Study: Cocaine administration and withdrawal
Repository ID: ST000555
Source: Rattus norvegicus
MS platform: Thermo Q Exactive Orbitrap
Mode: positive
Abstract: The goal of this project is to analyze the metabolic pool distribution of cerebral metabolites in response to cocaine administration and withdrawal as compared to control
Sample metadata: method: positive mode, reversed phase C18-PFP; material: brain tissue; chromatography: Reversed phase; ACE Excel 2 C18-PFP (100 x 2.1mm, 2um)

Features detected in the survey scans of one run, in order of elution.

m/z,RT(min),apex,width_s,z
902.3,3.81,3.7e4,4,1
386.2,3.81,3.2e4,2,-
233.1,3.81,3.1e4,7,-
458.9,3.82,1.0e5,2,-
875.5,3.82,6.0e4,3,-
929.9,3.83,5.5e4,2,-
317.2,3.83,5.4e4,2,-
657.0,3.83,4.8e4,4,-
351.1,3.83,4.7e4,2,-
874.6,3.83,4.3e4,2,-
872.6,3.83,4.0e4,8,-
316.2,3.83,4.0e4,4,-
869.4,3.83,3.6e4,4,-
864.7,3.83,3.1e4,3,-
333.2,3.83,6.7e4,2,-
659.9,3.83,3.1e4,4,-
206.1,3.84,1.3e5,2,-
857.6,3.84,9.6e4,2,1
779.7,3.84,9.3e4,2,-
952.7,3.84,7.3e4,4,1
189.0,3.84,6.3e4,2,-
208.2,3.84,3.6e4,5,-
871.4,3.84,3.2e4,4,-
878.2,3.84,3.0e4,4,-
808.1,3.84,3.0e4,3,-
374.3,3.85,3.3e4,4,-
714.9,3.85,5.4e4,4,1
482.5,3.85,4.2e4,4,-
953.4,3.85,3.3e4,4,-
626.0,3.86,1.3e5,2,-
303.1,3.86,1.2e5,2,1
334.2,3.86,1.1e5,2,-
352.1,3.86,1.1e5,2,1
627.1,3.86,1.0e5,2,-
628.2,3.86,7.1e4,3,-
635.1,3.86,6.0e4,2,-
620.2,3.86,6.0e4,2,-
886.9,3.86,5.9e4,2,1
491.9,3.86,4.8e4,2,-
412.2,3.86,4.5e4,2,-
134.3,3.86,4.4e4,4,-
403.2,3.86,4.2e4,2,-
724.8,3.86,4.1e4,4,1
390.3,3.86,3.5e4,3,-
324.3,3.87,1.1e5,2,-
391.0,3.87,8.9e4,2,-
480.8,3.87,8.1e4,2,-
401.2,3.87,7.4e4,3,-
392.0,3.87,6.5e4,2,-
472.3,3.87,6.3e4,2,-
410.2,3.87,5.7e4,2,-
325.3,3.87,5.6e4,3,1
402.1,3.87,5.2e4,2,-
624.0,3.87,5.2e4,2,-
966.7,3.87,5.2e4,3,-
629.2,3.87,4.7e4,3,-
960.3,3.87,4.4e4,3,-
404.1,3.87,4.2e4,3,-
946.7,3.87,3.3e4,3,-
926.1,3.87,3.2e4,3,1
656.3,3.87,3.2e4,3,-
387.2,3.87,3.2e4,3,-
980.7,3.88,6.1e4,2,-
650.5,3.88,4.9e4,3,-
299.4,3.88,3.7e4,2,-
195.2,3.88,1.2e5,6,-
976.3,3.88,7.0e4,3,-
190.1,3.88,6.6e4,3,-
144.3,3.88,3.6e4,24,-
335.2,3.88,3.3e4,5,-
745.8,3.88,3.2e4,4,-
173.1,3.89,1.1e5,4,-
222.1,3.89,9.1e4,2,-
204.3,3.89,7.9e4,12,-
347.3,3.89,3.3e4,3,-
746.5,3.90,7.6e4,2,-
971.1,3.90,4.8e4,6,-
981.3,3.90,3.9e4,4,-
671.1,3.90,3.2e4,2,-
147.1,3.91,9.8e4,8,-
502.8,3.91,7.6e4,2,-
972.7,3.91,6.9e4,3,-
513.9,3.91,6.4e4,2,-
504.7,3.91,5.1e4,3,-
224.1,3.91,4.9e4,3,-
818.6,3.92,5.7e4,4,-
164.2,3.92,5.3e4,28,-
848.9,3.92,5.0e4,2,1
284.0,3.92,4.4e4,2,-
225.2,3.92,3.3e4,6,-
832.7,3.92,5.5e4,2,1
672.5,3.92,3.8e4,3,-
854.1,3.92,3.6e4,2,-
191.2,3.92,3.2e4,13,-
842.6,3.92,3.2e4,4,-
852.9,3.92,3.1e4,3,-
970.4,3.93,8.2e4,3,1
294.2,3.93,7.3e4,2,-
293.0,3.93,7.0e4,3,-
159.2,3.93,6.0e4,3,-
